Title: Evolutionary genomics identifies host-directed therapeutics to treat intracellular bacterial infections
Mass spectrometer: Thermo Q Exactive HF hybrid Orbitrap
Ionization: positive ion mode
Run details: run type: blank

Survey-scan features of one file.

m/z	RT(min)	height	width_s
524.5401	7.28	3.2e5	5
738.7334	7.29	6.5e4	5
632.5976	7.30	7.9e4	9
478.4464	7.30	6.7e4	24
784.5271	7.30	6.5e4	26
385.2923	7.31	8.5e4	17
315.1776	7.32	9.2e4	11
841.4802	7.32	7.4e4	4
532.4711	7.33	7.8e4	5
382.3161	7.33	7.4e4	37
233.0783	7.33	7.3e4	37
629.5027	7.33	6.6e4	29
723.6328	7.34	1.4e5	4
241.2217	7.34	9.7e4	8
389.2281	7.34	7.0e4	28
782.5722	7.34	6.7e4	37
687.4957	7.35	3.9e5	4
693.5772	7.35	1.1e5	5
825.4851	7.35	9.0e4	3
429.3186	7.35	7.7e4	26
236.0714	7.35	6.7e4	4
279.2792	7.35	6.6e4	11
332.3309	7.35	6.5e4	35
736.6446	7.36	3.4e5	4
709.5154	7.36	1.8e5	36
507.4045	7.36	7.2e4	3
546.4624	7.36	4.1e5	5
722.6286	7.36	3.5e5	4
569.4542	7.36	2.8e5	4
694.4957	7.36	2.6e5	24
301.7965	7.36	1.8e5	2
384.3470	7.36	8.5e4	16
315.2309	7.36	7.6e4	7
533.4560	7.36	7.3e4	6
738.5503	7.36	7.0e4	10
500.3220	7.36	6.8e4	9
707.4909	7.37	1.6e5	34
637.6353	7.37	1.4e5	6
539.5417	7.37	1.4e5	4
726.6239	7.37	9.6e4	12
546.4869	7.38	2.3e5	5
563.4668	7.38	1.1e5	8
398.1865	7.38	1.1e5	24
393.2973	7.38	9.4e4	21
466.4982	7.39	1.1e5	6
687.4427	7.39	1.1e5	18
631.5537	7.39	9.6e4	4
726.4632	7.39	7.1e4	39
310.3100	7.39	1.7e5	5
524.5039	7.39	9.0e4	5
652.6502	7.40	1.9e5	3
301.7879	7.40	1.8e5	3
541.5303	7.40	1.5e5	5
823.4695	7.40	1.2e5	5
828.4257	7.40	9.3e4	3
610.1840	7.40	7.4e4	14
285.1306	7.41	1.9e5	34
361.2346	7.42	6.8e4	34
454.3737	7.42	6.8e4	14
331.2092	7.43	1.1e5	12
301.7897	7.44	1.3e5	2
620.5422	7.46	1.3e5	4
250.1778	7.46	8.3e4	9
329.2464	7.47	1.1e5	29
664.6967	7.48	9.8e4	5
335.1250	7.50	1.6e5	34
301.7905	7.50	1.4e5	1
399.3080	7.51	9.7e4	34
745.5951	7.51	1.1e5	10
886.5022	7.51	7.4e4	16
309.1306	7.53	1.2e5	30
722.5073	7.54	3.8e5	35
329.1568	7.54	2.0e5	37
740.6399	7.54	1.6e5	10
815.6996	7.54	7.6e4	6
793.6428	7.54	2.3e5	4
822.6963	7.54	6.8e4	4
671.5216	7.55	1.5e5	4
625.6224	7.55	9.8e4	4
833.2409	7.56	1.6e5	5
538.5188	7.56	1.4e5	5
555.5457	7.56	1.3e5	5
741.6427	7.56	9.9e4	9
413.3235	7.56	9.1e4	34
752.6180	7.56	8.3e4	4
332.2903	7.56	2.3e5	33
834.2396	7.56	1.7e5	4
667.5697	7.56	1.0e5	5
517.4613	7.57	2.1e5	5
701.4092	7.57	8.9e4	36
832.2401	7.58	2.1e5	5
666.5665	7.58	1.9e5	6
359.2402	7.58	9.5e4	22
766.6547	7.59	3.2e5	8
337.2347	7.59	1.3e5	35
807.6824	7.59	9.5e4	6
413.2663	7.59	3.0e5	35
771.6108	7.61	1.8e5	8
836.7338	7.61	6.9e4	6
850.7487	7.61	7.2e4	10
